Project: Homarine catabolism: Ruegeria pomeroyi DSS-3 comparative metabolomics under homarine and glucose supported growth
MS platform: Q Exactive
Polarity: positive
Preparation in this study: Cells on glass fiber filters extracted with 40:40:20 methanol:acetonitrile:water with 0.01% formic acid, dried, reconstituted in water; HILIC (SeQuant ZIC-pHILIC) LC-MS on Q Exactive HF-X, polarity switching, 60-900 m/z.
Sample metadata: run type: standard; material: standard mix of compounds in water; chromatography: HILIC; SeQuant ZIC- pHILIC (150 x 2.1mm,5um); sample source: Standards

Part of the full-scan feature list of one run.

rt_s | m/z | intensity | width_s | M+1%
5 | 101.071 | 5.2e6 | 6 | -
5 | 74.061 | 4.2e6 | 3 | -
5 | 90.092 | 3.7e6 | 4 | -
5 | 87.056 | 3.5e6 | 6 | -
5 | 88.076 | 2.7e6 | 5 | -
5 | 102.092 | 2.0e6 | 4 | -
5 | 75.056 | 1.5e6 | 6 | -
5 | 72.082 | 1.4e6 | 6 | -
5 | 100.076 | 1.2e6 | 4 | -
5 | 86.061 | 1.1e6 | 4 | -
5 | 89.035 | 8.9e5 | 4 | -
5 | 112.051 | 8.4e5 | 7 | -
5 | 102.055 | 6.6e5 | 4 | -
5 | 88.051 | 6.6e5 | 13 | -
5 | 84.045 | 5.6e5 | 4 | -
5 | 93.022 | 5.3e5 | 8 | -
5 | 114.055 | 4.5e5 | 5 | -
5 | 98.061 | 4.4e5 | 4 | -
5 | 95.061 | 4.3e5 | 7 | -
5 | 228.069 | 4.2e5 | 5 | -
5 | 116.071 | 4.0e5 | 6 | -
5 | 100.040 | 3.9e5 | 4 | -
5 | 130.061 | 3.7e5 | 12 | -
5 | 97.040 | 3.6e5 | 5 | -
5 | 115.051 | 3.1e5 | 6 | -
5 | 128.071 | 3.0e5 | 7 | -
5 | 160.097 | 3.0e5 | 5 | -
5 | 210.058 | 2.9e5 | 5 | -
6 | 60.045 | 8.1e6 | 3 | 6
6 | 84.056 | 3.5e6 | 4 | -
6 | 231.116 | 3.0e6 | 4 | 9
6 | 98.072 | 1.6e6 | 4 | -
6 | 85.040 | 1.6e6 | 4 | -
6 | 99.056 | 1.5e6 | 4 | -
6 | 71.061 | 5.0e5 | 3 | -
6 | 81.045 | 3.7e5 | 6 | -
6 | 72.045 | 2.9e5 | 4 | -
7 | 74.097 | 4.2e7 | 5 | -
7 | 100.113 | 1.4e6 | 5 | -
7 | 114.103 | 5.4e5 | 4 | -
